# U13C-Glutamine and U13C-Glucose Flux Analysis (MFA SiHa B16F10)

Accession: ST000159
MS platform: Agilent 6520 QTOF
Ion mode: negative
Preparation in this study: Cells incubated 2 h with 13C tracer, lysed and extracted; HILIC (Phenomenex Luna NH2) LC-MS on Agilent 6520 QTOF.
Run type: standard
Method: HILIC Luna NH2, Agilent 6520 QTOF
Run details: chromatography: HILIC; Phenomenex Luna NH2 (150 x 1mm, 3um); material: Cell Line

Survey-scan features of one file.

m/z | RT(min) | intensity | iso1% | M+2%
406.158 | 0.95 | 2.1e3 | - | -
465.158 | 0.96 | 1.9e3 | - | -
289.059 | 1.30 | 1.9e3 | - | -
249.031 | 1.43 | 1.9e3 | - | -
210.930 | 1.50 | 2.0e3 | - | -
289.058 | 1.53 | 2.0e3 | - | -
345.090 | 1.90 | 2.6e3 | - | -
141.017 | 1.91 | 2.1e3 | - | -
247.042 | 1.93 | 4.7e3 | - | -
292.891 | 1.93 | 2.9e3 | - | -
253.020 | 1.98 | 2.4e3 | 23 | 30
249.036 | 1.98 | 2.2e3 | - | -
325.021 | 2.00 | 3.4e3 | - | -
233.925 | 2.00 | 2.1e3 | - | -
433.293 | 2.00 | 2.1e3 | - | -
417.073 | 2.05 | 2.6e3 | - | -
416.268 | 2.20 | 1.9e3 | - | -
242.176 | 2.31 | 3.4e3 | - | -
150.934 | 2.31 | 2.6e3 | - | -
600.239 | 2.31 | 2.1e3 | - | -
285.095 | 2.33 | 2.0e3 | - | -
152.931 | 2.33 | 1.9e3 | - | -
308.295 | 2.35 | 2.1e3 | 29 | -
336.327 | 2.38 | 4.2e4 | 25 | 4
157.123 | 2.38 | 3.8e3 | 12 | -
356.333 | 2.38 | 2.2e3 | 25 | -
389.305 | 2.43 | 2.4e3 | - | -
426.358 | 2.45 | 5.8e3 | 38 | -
401.326 | 2.45 | 3.5e3 | - | -
405.302 | 2.45 | 3.2e3 | 38 | -
701.589 | 2.46 | 1.0e4 | 52 | 26
617.481 | 2.46 | 4.2e3 | 58 | 26
533.390 | 2.46 | 3.0e3 | - | -
611.360 | 2.46 | 2.3e3 | 46 | 50
205.159 | 2.46 | 2.2e3 | - | -
715.595 | 2.48 | 3.6e3 | 63 | 43
253.093 | 2.48 | 2.4e3 | - | -
402.324 | 2.48 | 1.9e3 | - | -
599.231 | 2.50 | 1.0e4 | 49 | 24
551.343 | 2.50 | 7.1e3 | 47 | 26
679.546 | 2.50 | 5.1e3 | - | -
366.337 | 2.50 | 4.3e3 | 25 | -
479.174 | 2.50 | 3.4e3 | - | -
123.012 | 2.50 | 3.1e3 | - | -
345.282 | 2.50 | 3.1e3 | - | -
194.939 | 2.50 | 3.0e3 | - | -
473.384 | 2.50 | 2.6e3 | 38 | -
177.041 | 2.50 | 2.3e3 | - | -
433.137 | 2.50 | 2.0e3 | - | -
172.957 | 2.51 | 6.8e4 | - | -
223.028 | 2.51 | 2.1e4 | 20 | 12
165.040 | 2.51 | 1.9e4 | 15 | 8
186.973 | 2.51 | 1.1e4 | - | -
297.047 | 2.51 | 4.8e3 | 27 | 22
168.963 | 2.51 | 4.7e3 | - | -
156.945 | 2.51 | 4.5e3 | - | -
149.009 | 2.51 | 3.9e3 | - | -
91.022 | 2.51 | 3.8e3 | - | -
793.308 | 2.51 | 3.5e3 | 64 | 31
253.019 | 2.51 | 2.7e3 | - | -
553.192 | 2.51 | 2.1e3 | 36 | -
247.050 | 2.51 | 1.9e3 | - | -
246.939 | 2.51 | 1.9e3 | - | -
154.947 | 2.53 | 4.9e4 | - | -
119.036 | 2.53 | 2.9e4 | 9 | -
239.059 | 2.53 | 2.7e4 | 20 | 13
641.572 | 2.53 | 2.5e4 | 52 | 25
313.078 | 2.53 | 1.9e4 | 31 | 20
996.011 | 2.53 | 1.7e4 | 26 | 5
285.097 | 2.53 | 8.3e3 | 22 | -
173.957 | 2.53 | 7.4e3 | - | -
93.035 | 2.53 | 5.7e3 | 10 | -
293.890 | 2.53 | 5.3e3 | - | -
359.116 | 2.53 | 4.0e3 | 31 | 21
999.920 | 2.53 | 3.8e3 | 25 | -
645.534 | 2.53 | 3.4e3 | 56 | 19
329.288 | 2.53 | 2.9e3 | - | -
312.986 | 2.53 | 2.8e3 | - | -
430.834 | 2.53 | 2.4e3 | - | -
412.824 | 2.53 | 2.2e3 | - | -
940.001 | 2.53 | 2.1e3 | - | -
311.900 | 2.53 | 2.0e3 | - | -
374.845 | 2.53 | 2.0e3 | - | -
306.906 | 2.53 | 1.9e3 | - | -
405.155 | 2.55 | 2.9e4 | 37 | 14
292.891 | 2.55 | 2.7e4 | - | -
955.971 | 2.55 | 2.4e4 | 20 | 38
232.924 | 2.55 | 1.4e4 | - | -
136.936 | 2.55 | 1.3e4 | - | -
211.079 | 2.55 | 1.2e4 | 19 | 8
966.996 | 2.55 | 1.2e4 | 19 | 5
965.999 | 2.55 | 1.0e4 | - | -
370.867 | 2.55 | 9.9e3 | 26 | 22
310.901 | 2.55 | 9.8e3 | - | -
352.858 | 2.55 | 8.4e3 | - | -
289.058 | 2.55 | 7.1e3 | 18 | -
174.955 | 2.55 | 6.1e3 | - | -
465.127 | 2.55 | 5.9e3 | - | -
155.946 | 2.55 | 5.8e3 | - | -
294.889 | 2.55 | 4.2e3 | - | -
409.244 | 2.55 | 4.2e3 | 31 | 22
274.880 | 2.55 | 3.7e3 | - | -
982.996 | 2.55 | 3.3e3 | 20 | -
233.923 | 2.55 | 2.6e3 | - | -
390.964 | 2.55 | 2.4e3 | - | -
234.922 | 2.55 | 2.3e3 | - | -
354.855 | 2.55 | 2.2e3 | - | -
452.814 | 2.55 | 2.0e3 | - | -
331.267 | 2.56 | 2.0e4 | 24 | 9
441.132 | 2.56 | 9.3e3 | 35 | 52
677.548 | 2.56 | 8.7e3 | 54 | -
680.548 | 2.56 | 2.3e3 | - | -
146.027 | 2.56 | 2.0e3 | - | -
235.180 | 2.58 | 3.9e3 | - | -
367.243 | 2.58 | 3.6e3 | 23 | 38
233.154 | 2.60 | 4.5e3 | - | -
271.100 | 2.61 | 9.1e3 | 19 | -
59.015 | 2.61 | 7.8e3 | - | -
703.591 | 2.61 | 1.9e3 | - | -
391.288 | 2.63 | 1.3e4 | 31 | 10
417.073 | 2.63 | 7.1e3 | 20 | -
1041.040 | 2.71 | 2.0e3 | - | -
435.084 | 2.73 | 2.6e3 | - | -
194.933 | 2.88 | 2.1e3 | - | -
255.088 | 2.90 | 6.0e3 | - | -
411.106 | 2.91 | 2.6e3 | - | -
375.130 | 2.95 | 4.2e3 | 21 | -
194.936 | 3.01 | 1.9e3 | - | -
335.225 | 3.03 | 3.1e3 | - | -
421.226 | 3.05 | 2.2e4 | 26 | 8
321.209 | 3.08 | 2.8e3 | 22 | -
337.206 | 3.08 | 2.4e3 | 22 | -
307.195 | 3.10 | 4.4e3 | 19 | -
351.220 | 3.10 | 2.7e3 | 21 | -
293.179 | 3.13 | 6.7e3 | 16 | -
309.176 | 3.16 | 2.0e3 | 29 | -
279.163 | 3.20 | 3.2e3 | 17 | -
258.920 | 3.20 | 1.9e3 | - | -
265.147 | 3.23 | 1.7e4 | - | -
339.198 | 3.23 | 3.2e3 | - | -
339.201 | 3.25 | 3.5e3 | - | -
349.204 | 3.25 | 2.5e3 | - | -
266.151 | 3.28 | 3.3e3 | - | -
325.184 | 3.30 | 1.1e4 | 23 | -
249.031 | 3.33 | 2.2e3 | - | -
311.168 | 3.35 | 8.4e3 | 21 | -
297.153 | 3.41 | 4.1e3 | 17 | -
249.035 | 3.51 | 1.9e3 | - | -
251.095 | 3.63 | 3.5e3 | - | -
134.047 | 3.65 | 9.7e3 | - | -
311.295 | 3.70 | 2.9e3 | 23 | -
241.073 | 3.71 | 1.9e4 | 16 | 3
283.264 | 3.73 | 1.2e5 | 19 | 3
379.252 | 3.73 | 4.7e3 | 26 | 12
248.972 | 3.75 | 1.2e4 | - | -
269.248 | 3.80 | 4.2e3 | 20 | -
101.025 | 3.83 | 2.1e3 | - | -
351.220 | 3.85 | 3.1e3 | 22 | -
255.233 | 3.86 | 8.7e4 | 18 | 2
429.126 | 3.86 | 2.8e3 | - | -
428.130 | 3.93 | 3.1e3 | - | -
241.217 | 3.95 | 3.4e3 | - | -
426.129 | 3.96 | 3.3e3 | - | -
246.046 | 3.98 | 3.1e3 | - | -
208.070 | 4.01 | 2.1e3 | - | -
173.956 | 4.01 | 1.9e3 | - | -
245.043 | 4.03 | 3.4e4 | - | -
427.126 | 4.03 | 1.2e4 | - | -
227.201 | 4.06 | 8.2e3 | 18 | -
313.040 | 4.06 | 6.6e3 | - | -
247.041 | 4.10 | 1.5e4 | - | -
313.217 | 4.11 | 1.0e4 | 26 | -
391.017 | 4.13 | 1.1e4 | - | -
209.066 | 4.13 | 6.7e3 | - | -
301.217 | 4.15 | 3.8e3 | - | -
303.232 | 4.16 | 5.8e3 | - | -
285.099 | 4.18 | 4.1e3 | - | -
392.019 | 4.18 | 2.7e3 | - | -
299.202 | 4.26 | 1.4e4 | 23 | -
199.170 | 4.33 | 5.0e3 | 13 | -
390.021 | 4.36 | 3.2e3 | - | -
211.077 | 4.50 | 2.1e3 | - | -
171.138 | 4.75 | 2.6e3 | - | -
157.123 | 4.95 | 4.2e3 | 15 | -
289.061 | 5.00 | 1.9e3 | - | -
249.033 | 5.23 | 2.3e3 | - | -
286.911 | 5.28 | 2.3e3 | - | -
143.107 | 5.35 | 5.6e3 | - | -
194.938 | 5.45 | 2.1e3 | - | -
275.106 | 5.73 | 1.9e3 | - | -
289.060 | 5.88 | 1.8e3 | - | -
249.031 | 6.26 | 2.0e3 | - | -
177.041 | 6.35 | 1.9e3 | - | -
115.076 | 6.43 | 2.1e3 | - | -
326.032 | 6.65 | 2.9e3 | - | -
249.031 | 6.65 | 2.1e3 | - | -
417.073 | 6.66 | 1.5e4 | 22 | -
435.084 | 6.66 | 3.8e3 | - | -
329.094 | 6.66 | 2.3e3 | - | -
258.921 | 6.76 | 2.1e3 | - | -
